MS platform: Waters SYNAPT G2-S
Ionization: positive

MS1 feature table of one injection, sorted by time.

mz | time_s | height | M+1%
349.181 | 560 | 2.5e2 | -
377.176 | 560 | 2.2e2 | -
286.308 | 560 | 2.0e2 | -
220.112 | 565 | 6.6e2 | -
622.468 | 565 | 6.2e2 | -
104.071 | 565 | 5.4e2 | -
321.239 | 565 | 4.9e2 | -
141.067 | 565 | 4.6e2 | -
459.307 | 565 | 4.6e2 | -
435.125 | 565 | 3.6e2 | -
333.333 | 565 | 3.3e2 | -
242.847 | 565 | 3.3e2 | -
395.240 | 565 | 3.1e2 | -
467.298 | 565 | 2.8e2 | -
371.255 | 569 | 3.0e3 | -
350.083 | 569 | 1.1e3 | -
132.077 | 569 | 1.1e3 | -
271.152 | 569 | 6.9e2 | -
373.229 | 569 | 6.1e2 | -
421.146 | 569 | 5.4e2 | -
182.057 | 569 | 5.3e2 | -
136.022 | 569 | 5.1e2 | -
319.261 | 569 | 4.8e2 | -
172.152 | 569 | 4.2e2 | -
229.155 | 569 | 4.1e2 | -
489.318 | 569 | 2.7e2 | -
352.105 | 569 | 2.6e2 | -
165.049 | 569 | 2.4e2 | -
171.149 | 573 | 1.8e3 | -
114.067 | 573 | 1.8e3 | -
372.066 | 573 | 1.3e3 | 17
339.251 | 573 | 9.3e2 | -
388.039 | 573 | 8.2e2 | -
136.049 | 573 | 6.2e2 | -
137.071 | 573 | 5.3e2 | -
167.084 | 573 | 4.3e2 | -
285.132 | 573 | 4.2e2 | -
303.057 | 573 | 4.1e2 | -
241.177 | 573 | 4.0e2 | -
185.889 | 573 | 3.5e2 | -
100.076 | 573 | 3.4e2 | -
663.455 | 573 | 3.4e2 | -
401.141 | 573 | 3.4e2 | -
257.101 | 573 | 3.2e2 | -
152.062 | 573 | 3.1e2 | -
365.105 | 573 | 3.1e2 | -
221.115 | 573 | 3.0e2 | -
120.081 | 573 | 2.3e2 | -
180.904 | 573 | 1.9e2 | -
282.278 | 577 | 2.0e3 | -
184.889 | 577 | 1.9e3 | -
207.110 | 577 | 8.4e2 | -
226.159 | 577 | 6.9e2 | -
427.245 | 577 | 6.9e2 | -
152.022 | 577 | 5.4e2 | -
164.931 | 577 | 4.1e2 | -
398.243 | 577 | 3.8e2 | -
664.517 | 577 | 3.7e2 | -
302.078 | 577 | 3.6e2 | -
329.231 | 577 | 3.4e2 | -
718.840 | 577 | 3.3e2 | -
303.104 | 577 | 3.3e2 | -
210.086 | 577 | 3.1e2 | -
284.815 | 577 | 2.4e2 | -
166.133 | 577 | 2.2e2 | -
357.202 | 582 | 1.9e3 | -
282.221 | 582 | 1.8e3 | -
261.131 | 582 | 1.1e3 | -
427.303 | 582 | 6.5e2 | -
425.285 | 582 | 5.5e2 | -
252.876 | 582 | 5.5e2 | -
103.076 | 582 | 4.1e2 | -
308.207 | 582 | 4.0e2 | -
193.132 | 582 | 3.9e2 | -
666.819 | 582 | 3.7e2 | -
152.082 | 582 | 3.6e2 | -
360.362 | 582 | 3.5e2 | -
114.092 | 582 | 3.2e2 | -
156.081 | 582 | 2.6e2 | -
153.114 | 582 | 2.5e2 | -
428.374 | 582 | 2.4e2 | -
437.206 | 582 | 2.4e2 | -
200.863 | 585 | 1.3e3 | -
187.126 | 585 | 1.2e3 | -
375.213 | 585 | 1.2e3 | -
250.178 | 585 | 1.1e3 | -
353.266 | 585 | 1.1e3 | -
361.146 | 585 | 1.0e3 | 27
245.100 | 585 | 9.4e2 | -
182.058 | 585 | 8.8e2 | -
383.276 | 585 | 8.1e2 | -
218.108 | 585 | 7.8e2 | -
216.837 | 585 | 7.6e2 | -
271.189 | 585 | 7.2e2 | -
162.113 | 585 | 7.1e2 | -
267.096 | 585 | 6.1e2 | -
160.097 | 585 | 4.9e2 | -
149.083 | 585 | 4.2e2 | -
284.294 | 585 | 3.2e2 | -
128.954 | 585 | 2.7e2 | -
